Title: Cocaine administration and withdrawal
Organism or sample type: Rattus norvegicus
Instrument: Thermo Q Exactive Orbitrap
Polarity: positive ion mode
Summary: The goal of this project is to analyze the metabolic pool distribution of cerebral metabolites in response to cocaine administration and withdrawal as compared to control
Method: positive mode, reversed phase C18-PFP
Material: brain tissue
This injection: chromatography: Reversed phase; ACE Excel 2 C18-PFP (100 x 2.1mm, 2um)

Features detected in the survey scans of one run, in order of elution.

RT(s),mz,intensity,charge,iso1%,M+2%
76,828.4,2.0e5,-,-,-
76,901.2,5.5e5,1,23,9
76,202.2,3.5e5,1,17,-
76,909.7,3.2e5,1,25,3
77,982.2,4.2e5,-,-,-
77,990.5,1.6e5,1,64,14
77,153.1,6.1e5,1,9,-
77,124.1,4.2e5,-,-,-
77,107.2,2.8e5,1,5,-
77,391.0,2.8e5,1,20,6
77,221.2,2.1e5,-,-,-
77,332.0,2.0e5,1,15,-
77,312.1,1.4e5,1,23,-
77,139.0,2.8e5,1,8,-
78,225.1,6.7e6,1,11,2
78,241.2,4.0e5,1,15,-
78,330.8,1.6e5,-,-,-
78,130.1,9.8e5,1,8,4
78,353.7,4.7e5,1,18,6
78,223.1,2.8e5,-,-,-
78,162.0,2.4e5,-,-,-
78,147.0,2.0e5,-,-,-
78,387.1,2.0e5,1,21,7
78,259.1,1.8e5,-,-,-
78,348.1,1.4e5,1,16,-
80,233.2,5.4e5,1,11,5
80,374.2,2.7e5,-,-,-
80,488.1,1.9e5,-,-,-
80,186.2,6.7e6,1,10,1
80,429.8,1.4e6,1,19,4
80,488.7,7.8e5,1,18,5
81,222.1,2.2e5,-,-,-
81,429.0,2.2e5,-,-,-
81,425.8,1.4e5,1,38,15
81,375.0,1.3e5,-,-,-
81,371.0,1.3e5,1,28,-
81,182.1,1.5e6,1,10,3
81,245.1,1.5e6,1,11,2
81,185.3,2.3e5,-,-,-
82,118.2,8.4e5,-,-,-
82,326.1,1.7e5,-,-,-
82,196.1,6.6e5,1,12,-
82,386.9,3.0e5,-,-,-
82,255.4,1.4e5,1,28,-
83,174.2,1.7e5,-,-,-
83,383.1,1.4e5,1,20,-
83,238.1,1.1e6,1,11,-
83,119.1,7.7e5,1,5,2
83,136.1,3.2e5,1,11,-
83,150.9,2.1e5,-,-,-
84,245.2,2.0e5,-,-,-
84,181.1,1.6e5,-,-,-
84,386.0,2.8e5,-,-,-
84,357.2,1.2e5,1,18,9
85,164.1,3.1e5,1,12,-
85,145.2,1.4e5,-,-,-
86,91.0,8.3e5,-,-,-
86,152.1,1.9e5,-,-,-
86,135.1,1.8e5,-,-,-
87,312.7,4.7e5,-,-,-
87,468.4,4.5e5,1,12,-
87,423.9,1.9e5,1,14,6
87,406.9,1.3e5,1,21,-
88,538.0,3.6e5,1,17,6
88,252.1,2.3e5,1,21,-
88,132.1,2.5e7,1,7,1
88,262.9,8.9e5,1,14,2
88,262.2,2.3e5,-,-,-
88,86.2,1.4e5,-,-,-
90,284.0,1.7e6,1,12,2
90,551.8,1.0e6,1,19,6
90,819.4,1.5e5,-,-,-
90,269.0,3.6e6,1,11,2
90,536.8,3.1e6,1,20,5
91,402.8,1.1e6,1,21,-
91,536.2,2.4e5,-,-,-
91,135.1,2.6e7,1,7,1
91,399.7,6.2e5,1,16,-
91,402.1,2.5e5,-,-,-
91,89.2,1.4e5,-,-,-
91,265.9,1.1e6,1,11,-
92,132.2,2.8e7,1,6,-
92,262.8,1.1e6,1,14,-
92,90.6,2.1e5,-,-,-
92,265.2,2.0e5,-,-,-
92,86.3,1.6e5,-,-,-
92,192.0,1.5e5,-,-,-
92,262.0,1.4e5,-,-,-
93,255.5,1.2e5,-,-,-
94,159.1,5.9e5,1,9,-
94,253.0,1.4e5,1,26,-
95,126.1,3.8e5,1,12,-
95,310.2,6.9e5,1,18,3
96,294.1,4.1e6,1,15,2
96,180.2,6.1e5,-,-,-
96,488.9,1.3e5,1,29,-
98,371.1,3.9e5,1,21,7
98,288.1,2.8e5,1,17,-
98,285.0,2.6e5,1,18,-
99,210.1,1.5e5,-,-,-
99,183.1,2.7e5,-,-,-
101,198.1,3.9e5,1,14,-
101,285.0,2.1e5,1,18,-
102,179.1,1.4e5,-,-,-
104,243.3,2.5e5,1,8,-
104,298.0,1.8e5,1,18,-
105,209.1,3.9e6,1,12,2
106,249.1,2.1e5,-,-,-
111,413.9,2.2e5,1,19,-
111,239.1,1.3e5,1,16,-
111,360.2,2.4e5,1,15,-
112,174.2,2.2e7,1,9,1
112,347.0,6.5e5,1,20,3
112,151.3,2.6e5,-,-,-
112,346.3,2.4e5,-,-,-
112,172.4,1.5e5,-,-,-
112,247.2,3.1e5,1,16,-
113,338.9,1.8e5,1,18,9
113,166.1,2.3e7,1,9,1
113,330.8,8.4e5,1,16,-
114,198.1,5.2e6,1,9,1
114,362.7,3.9e5,1,21,-
114,277.1,2.8e5,1,15,20
115,90.5,1.8e5,-,-,-
115,328.1,1.5e6,1,17,3
115,360.2,2.1e5,1,25,-
117,428.7,4.4e5,-,-,-
117,257.1,1.5e5,-,-,-
118,519.9,7.5e5,1,24,7
118,269.1,8.9e5,1,15,6
119,196.1,4.6e5,1,12,-
120,133.1,1.7e5,1,11,-
120,150.1,1.5e5,-,-,-
121,594.1,1.3e5,1,43,12
121,593.5,1.4e5,-,-,-
122,220.1,4.5e6,1,11,2
122,438.6,4.4e5,1,6,-
122,461.0,1.8e5,1,21,19
122,384.2,1.9e5,-,-,-
122,519.9,1.4e5,1,30,10
123,358.0,1.5e6,1,23,4
123,374.9,1.0e6,1,13,4
123,714.9,3.2e5,1,35,11
124,316.3,1.8e5,1,19,-
124,342.0,1.7e5,1,14,-
125,189.2,2.0e5,1,13,-
125,212.1,1.3e5,-,-,-
126,418.2,2.0e5,-,-,-
127,238.2,2.2e5,1,18,-
128,403.1,1.6e5,1,27,9
129,357.9,3.0e5,1,12,-
129,162.1,3.0e5,1,21,-
130,316.1,1.7e5,1,20,-
131,227.2,2.1e5,1,18,-
132,367.1,8.5e5,1,19,3
133,210.1,1.7e7,1,12,2
133,419.0,7.0e5,1,27,5
133,196.1,5.6e5,1,11,-
133,405.0,2.2e5,1,30,7
133,418.0,1.5e5,-,-,-
133,404.3,1.5e5,-,-,-
133,209.3,1.8e6,-,-,-
133,413.9,4.0e5,1,25,-
133,90.4,2.0e5,-,-,-
133,399.8,1.5e5,1,31,-
134,205.1,3.4e7,1,11,1
134,408.8,2.3e6,1,24,4
134,188.2,2.2e5,1,16,-
134,288.2,2.0e5,1,19,-
134,816.5,1.4e5,-,-,-
135,256.1,1.8e5,-,-,-
136,457.5,1.5e5,1,20,-
137,96.0,2.2e5,-,-,-
138,316.3,2.1e5,1,18,6
138,612.3,2.7e5,-,-,-
139,459.6,5.5e5,1,2,-
139,367.9,2.8e5,-,-,-
142,130.2,2.7e6,1,10,-
146,605.9,1.4e5,-,-,-
146,527.0,4.5e5,-,-,-
146,395.5,4.4e5,-,-,-
147,626.1,1.4e5,1,19,9
147,300.1,3.7e5,1,15,-
147,375.1,1.9e5,1,21,-
147,413.1,1.5e5,1,21,7
148,114.1,4.6e5,1,12,-
148,224.1,2.4e5,1,16,-
148,253.8,1.8e5,1,16,-
149,596.3,3.2e5,-,-,-
149,237.1,2.5e5,1,15,-
149,261.2,1.8e5,-,-,-
149,354.1,2.8e5,1,18,-
149,571.4,1.5e5,-,-,-
151,227.2,3.9e5,1,17,-
151,481.0,2.5e5,-,-,-
152,197.1,7.9e5,-,-,-
152,198.1,2.5e5,1,24,11
153,536.4,4.3e5,1,9,-
153,402.5,2.3e5,1,13,-
153,416.1,8.5e5,1,22,-
